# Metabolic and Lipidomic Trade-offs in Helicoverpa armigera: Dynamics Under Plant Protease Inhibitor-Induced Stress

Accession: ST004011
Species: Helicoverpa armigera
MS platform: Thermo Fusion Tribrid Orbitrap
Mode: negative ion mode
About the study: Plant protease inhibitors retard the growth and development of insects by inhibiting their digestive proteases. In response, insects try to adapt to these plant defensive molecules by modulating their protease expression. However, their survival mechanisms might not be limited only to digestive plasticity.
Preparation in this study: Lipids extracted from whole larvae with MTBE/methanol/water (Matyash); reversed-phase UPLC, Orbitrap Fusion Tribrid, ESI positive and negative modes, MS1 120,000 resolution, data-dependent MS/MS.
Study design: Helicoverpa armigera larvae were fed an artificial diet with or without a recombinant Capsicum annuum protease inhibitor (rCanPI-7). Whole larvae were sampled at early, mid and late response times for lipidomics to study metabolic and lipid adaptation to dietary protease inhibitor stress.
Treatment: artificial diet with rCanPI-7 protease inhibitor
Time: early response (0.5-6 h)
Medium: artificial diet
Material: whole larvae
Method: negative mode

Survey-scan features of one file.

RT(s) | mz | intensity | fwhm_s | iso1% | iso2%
121 | 838.485 | 1.0e4 | 12 | - | -
123 | 431.202 | 7.5e4 | 14 | 22 | -
123 | 638.331 | 5.7e4 | 16 | 29 | -
123 | 394.145 | 5.0e4 | 14 | - | -
123 | 639.276 | 3.9e4 | 12 | 28 | -
123 | 440.150 | 3.7e4 | 14 | 25 | -
123 | 395.153 | 3.4e4 | 18 | - | -
123 | 435.334 | 2.5e4 | 14 | 29 | -
123 | 515.289 | 2.3e4 | 19 | 27 | -
123 | 295.238 | 2.2e4 | 12 | - | -
123 | 546.284 | 2.0e4 | 25 | - | -
123 | 381.265 | 2.0e4 | 26 | 29 | -
123 | 549.284 | 1.7e4 | 12 | - | -
123 | 341.233 | 1.5e4 | 25 | - | -
123 | 425.186 | 1.5e4 | 16 | - | -
123 | 561.160 | 1.5e4 | 11 | - | -
123 | 788.545 | 1.5e4 | 11 | - | -
123 | 364.249 | 1.4e4 | 16 | - | -
123 | 379.189 | 1.3e4 | 11 | - | -
123 | 421.174 | 1.2e4 | 11 | - | -
123 | 613.445 | 1.2e4 | 11 | - | -
123 | 350.155 | 1.1e4 | 12 | - | -
123 | 353.186 | 9.1e3 | 11 | - | -
125 | 499.190 | 2.7e4 | 12 | 23 | -
125 | 707.264 | 1.6e4 | 11 | 31 | -
125 | 567.177 | 1.5e4 | 9 | - | -
125 | 493.173 | 1.4e4 | 14 | - | -
125 | 589.447 | 1.4e4 | 9 | - | -
125 | 635.165 | 1.0e4 | 9 | - | -
125 | 447.176 | 9.8e3 | 12 | - | -
127 | 316.948 | 5.5e4 | 14 | - | -
127 | 384.935 | 4.9e4 | 12 | - | -
127 | 438.135 | 3.8e4 | 14 | 29 | -
127 | 248.960 | 3.7e4 | 12 | - | -
127 | 378.918 | 3.3e4 | 12 | - | -
127 | 452.922 | 3.3e4 | 11 | - | -
127 | 422.140 | 2.7e4 | 12 | - | -
127 | 406.235 | 2.7e4 | 12 | - | -
127 | 393.137 | 2.6e4 | 9 | - | -
127 | 416.292 | 2.4e4 | 12 | 25 | -
127 | 446.906 | 2.3e4 | 12 | - | -
127 | 314.234 | 2.0e4 | 14 | - | -
127 | 520.910 | 1.8e4 | 11 | - | -
127 | 517.251 | 1.8e4 | 7 | - | -
127 | 242.943 | 1.8e4 | 14 | - | -
127 | 529.146 | 1.7e4 | 9 | - | -
127 | 424.156 | 1.4e4 | 12 | - | -
127 | 329.189 | 1.2e4 | 9 | - | -
127 | 654.225 | 1.2e4 | 11 | - | -
127 | 723.381 | 1.2e4 | 9 | - | -
127 | 299.259 | 1.2e4 | 23 | - | -
127 | 260.874 | 1.0e4 | 16 | - | -
127 | 400.909 | 9.5e3 | 12 | - | -
129 | 393.171 | 7.7e4 | 12 | 20 | -
129 | 449.263 | 4.9e4 | 11 | - | -
129 | 529.280 | 3.4e4 | 9 | 31 | -
129 | 461.159 | 2.8e4 | 9 | - | -
129 | 310.931 | 2.2e4 | 16 | - | -
129 | 514.893 | 2.2e4 | 14 | - | -
129 | 588.331 | 2.1e4 | 19 | - | -
129 | 586.238 | 2.1e4 | 11 | 35 | -
129 | 394.891 | 1.8e4 | 12 | - | -
129 | 501.223 | 1.7e4 | 11 | - | -
129 | 267.196 | 1.5e4 | 16 | - | -
129 | 468.897 | 1.4e4 | 12 | - | -
129 | 362.941 | 1.1e4 | 14 | - | -
129 | 462.879 | 1.1e4 | 14 | - | -
129 | 582.880 | 1.1e4 | 12 | - | -
129 | 332.922 | 1.0e4 | 14 | - | -
130 | 579.314 | 2.0e4 | 19 | - | -
134 | 900.611 | 1.8e4 | 11 | - | -
136 | 648.294 | 6.4e4 | 16 | 29 | -
136 | 447.252 | 5.8e4 | 18 | 23 | -
136 | 814.562 | 5.4e4 | 9 | 41 | -
136 | 578.310 | 5.4e4 | 23 | - | -
136 | 844.519 | 5.2e4 | 11 | 41 | -
136 | 564.272 | 4.9e4 | 14 | - | -
136 | 475.272 | 3.9e4 | 9 | - | -
136 | 476.236 | 3.8e4 | 5 | - | -
136 | 993.597 | 3.2e4 | 11 | 49 | -
136 | 1039.602 | 3.2e4 | 12 | 58 | -
136 | 569.342 | 2.7e4 | 16 | - | -
136 | 997.558 | 2.6e4 | 16 | - | -
136 | 594.344 | 2.5e4 | 16 | - | -
136 | 564.473 | 2.5e4 | 12 | - | -
136 | 500.279 | 2.5e4 | 21 | - | -
136 | 606.341 | 2.3e4 | 12 | - | -
136 | 572.311 | 2.2e4 | 11 | - | -
136 | 438.263 | 2.2e4 | 21 | - | -
136 | 678.311 | 2.2e4 | 34 | - | -
136 | 1114.622 | 2.0e4 | 11 | 35 | -
136 | 1057.649 | 1.7e4 | 11 | 88 | -
136 | 1090.623 | 1.7e4 | 9 | - | -
136 | 710.262 | 1.7e4 | 14 | - | -
136 | 619.422 | 1.7e4 | 21 | - | -
136 | 599.323 | 1.7e4 | 9 | - | -
136 | 969.597 | 1.4e4 | 14 | - | -
137 | 1064.604 | 9.3e4 | 35 | - | -
137 | 694.290 | 6.0e4 | 39 | 43 | -
137 | 560.374 | 6.0e4 | 7 | - | -
